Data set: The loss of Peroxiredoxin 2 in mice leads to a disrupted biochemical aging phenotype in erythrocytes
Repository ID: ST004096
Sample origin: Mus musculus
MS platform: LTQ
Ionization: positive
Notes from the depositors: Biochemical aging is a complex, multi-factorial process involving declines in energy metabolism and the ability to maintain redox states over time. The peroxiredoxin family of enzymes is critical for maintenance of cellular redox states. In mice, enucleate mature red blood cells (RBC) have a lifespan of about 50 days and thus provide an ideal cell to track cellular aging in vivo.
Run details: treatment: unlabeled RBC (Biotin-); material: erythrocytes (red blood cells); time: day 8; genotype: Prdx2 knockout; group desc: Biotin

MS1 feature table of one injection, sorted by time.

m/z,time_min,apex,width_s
384.1,2.62,4.3e4,4
422.1,2.62,4.0e4,4
223.0,2.62,3.7e4,8
315.9,2.62,3.5e4,3
382.9,2.62,2.6e4,2
774.1,2.62,2.4e4,1
423.1,2.62,2.1e4,2
431.2,2.62,2.0e4,2
406.3,2.62,2.0e4,3
614.3,2.62,1.9e4,2
628.1,2.62,1.8e4,2
401.3,2.62,1.8e4,3
573.3,2.62,1.7e4,2
381.6,2.62,1.5e4,2
435.2,2.62,1.5e4,2
611.0,2.62,1.5e4,2
407.2,2.62,1.4e4,4
286.0,2.62,1.4e4,7
616.9,2.62,1.4e4,2
437.8,2.62,1.4e4,2
243.3,2.62,1.4e4,3
285.1,2.62,1.1e4,6
618.7,2.62,1.1e4,2
612.0,2.62,1.1e4,3
569.2,2.62,1.0e4,2
398.2,2.62,8.3e3,2
595.0,2.62,7.3e3,2
596.8,2.62,7.2e3,4
456.4,2.63,4.4e4,3
574.5,2.63,4.0e4,2
383.9,2.63,3.0e4,2
216.1,2.63,2.5e4,3
422.0,2.63,2.1e4,3
453.9,2.63,1.7e4,3
609.0,2.63,1.6e4,2
433.1,2.63,1.6e4,2
455.5,2.63,1.6e4,2
604.9,2.63,1.5e4,3
615.0,2.63,1.4e4,2
536.6,2.63,1.1e4,1
432.0,2.63,1.0e4,3
408.1,2.63,8.8e3,3
387.2,2.63,8.1e3,3
467.7,2.63,7.8e3,2
507.8,2.63,6.8e3,2
206.2,2.63,3.4e4,3
244.2,2.63,2.6e4,3
315.1,2.63,1.8e4,3
304.9,2.63,1.2e4,2
400.2,2.63,1.1e4,3
600.2,2.63,1.0e4,3
425.1,2.63,9.3e3,3
421.1,2.63,8.4e3,3
352.1,2.63,7.9e3,3
596.1,2.63,7.3e3,4
329.7,2.64,3.0e4,2
582.3,2.64,2.6e4,2
300.9,2.64,1.9e4,4
438.5,2.64,1.3e4,2
256.1,2.64,1.2e4,6
413.1,2.64,1.0e4,4
408.9,2.64,8.9e3,6
316.9,2.64,8.7e3,4
424.1,2.64,8.4e3,2
442.0,2.64,7.2e3,2
310.9,2.64,7.2e3,4
275.0,2.64,7.0e3,3
234.0,2.65,4.5e4,31
417.3,2.65,2.1e4,7
600.7,2.65,1.0e4,2
192.1,2.65,2.0e4,5
121.1,2.67,3.4e4,5
268.1,2.67,2.0e4,3
160.1,2.67,1.7e4,6
334.2,2.67,6.6e3,2
295.1,2.68,8.1e3,4
344.1,2.68,6.0e4,2
237.2,2.68,7.2e3,5
363.2,2.69,1.9e4,2
235.1,2.69,1.2e4,7
267.2,2.69,8.2e3,5
209.9,2.70,2.5e4,7
258.1,2.70,1.6e4,2
233.2,2.70,1.4e4,5
299.1,2.70,1.2e4,4
372.2,2.70,2.3e4,2
410.7,2.70,1.3e4,2
219.1,2.71,1.6e4,5
221.1,2.71,1.1e4,5
253.1,2.71,6.9e3,5
209.1,2.72,3.9e4,2
177.1,2.72,1.8e4,6
411.7,2.72,1.7e4,9
654.0,2.72,1.1e4,3
156.2,2.72,1.5e4,3
387.5,2.72,1.4e4,2
289.1,2.72,6.6e3,6
332.9,2.73,1.4e4,3
477.7,2.74,2.5e4,2
296.0,2.74,2.5e4,3
500.0,2.74,2.1e4,3
335.0,2.74,2.0e4,3
367.9,2.74,2.0e4,2
301.2,2.74,1.7e4,3
308.1,2.74,1.7e4,3
284.2,2.74,1.5e4,5
380.8,2.74,1.4e4,3
386.0,2.74,1.4e4,3
388.0,2.74,1.3e4,3
497.9,2.74,1.2e4,3
413.2,2.74,1.2e4,4
656.9,2.74,1.0e4,2
484.8,2.74,6.8e3,3
259.9,2.74,5.0e4,3
222.0,2.74,4.2e4,3
595.7,2.74,3.3e4,3
379.9,2.74,2.8e4,1
328.3,2.74,2.2e4,3
486.0,2.74,2.1e4,2
231.1,2.74,2.1e4,2
352.3,2.74,1.7e4,3
385.1,2.74,1.3e4,4
538.1,2.74,1.2e4,3
854.4,2.74,1.1e4,2
617.4,2.74,1.0e4,3
442.0,2.74,1.0e4,3
369.9,2.74,8.7e3,1
457.1,2.74,8.5e3,3
851.8,2.74,8.0e3,3
349.9,2.74,7.5e3,3
330.9,2.75,2.7e4,3
306.0,2.75,1.6e4,3
383.5,2.75,1.3e4,5
332.0,2.75,1.2e4,3
140.2,2.75,1.1e4,3
334.0,2.75,1.1e4,3
310.1,2.75,1.0e4,4
652.2,2.75,1.0e4,3
853.6,2.75,9.7e3,4
415.9,2.75,9.7e3,3
511.7,2.75,9.7e3,2
454.6,2.75,8.8e3,2
339.4,2.75,8.1e3,3
422.0,2.75,7.7e3,3
364.1,2.75,7.2e3,3
453.7,2.75,6.6e3,3
411.1,2.76,2.1e4,5
307.2,2.76,1.0e4,3
387.1,2.76,9.7e3,5
282.1,2.76,7.9e3,3
309.1,2.77,1.0e4,5
272.1,2.77,1.1e4,11
117.1,2.77,1.1e4,16
299.1,2.77,8.4e3,10
329.2,2.78,1.7e4,3
193.2,2.79,1.6e4,12
317.1,2.79,6.6e3,6
430.2,2.79,5.9e4,2
304.2,2.79,1.7e4,3
458.9,2.80,1.1e4,2
320.2,2.80,7.1e3,4
410.3,2.80,6.8e3,5
252.1,2.81,3.3e4,2
257.1,2.81,3.0e4,2
270.1,2.81,1.6e4,2
560.2,2.82,9.5e3,3
340.2,2.82,1.5e4,2
339.1,2.82,1.1e4,2
341.2,2.82,7.3e3,2
500.1,2.83,1.9e4,3
458.9,2.85,9.1e3,2
393.2,2.85,8.5e3,3
218.1,2.86,2.0e4,12
401.4,2.86,1.5e4,6
105.1,2.86,1.4e4,47
407.3,2.86,1.2e4,3
418.4,2.87,1.1e4,8
142.2,2.87,6.6e3,11
121.1,2.87,3.1e4,11
417.3,2.87,2.2e4,10
416.2,2.87,1.0e4,2
128.2,2.87,9.3e3,12
273.1,2.87,8.4e3,12
298.1,2.87,8.0e3,10
154.2,2.87,8.0e3,11
281.1,2.88,7.5e3,6
194.1,2.89,5.8e4,3
211.0,2.89,3.9e4,2
216.2,2.89,2.4e4,5
253.1,2.89,7.9e3,10
314.1,2.89,7.2e3,12
316.1,2.89,7.0e3,6
254.1,2.89,6.7e3,24
134.2,2.90,1.4e4,24
229.1,2.90,1.0e4,12
409.5,2.90,8.6e3,5
225.1,2.90,1.2e4,12
219.1,2.91,1.2e4,12
263.1,2.91,7.0e3,10
302.1,2.91,6.8e3,6
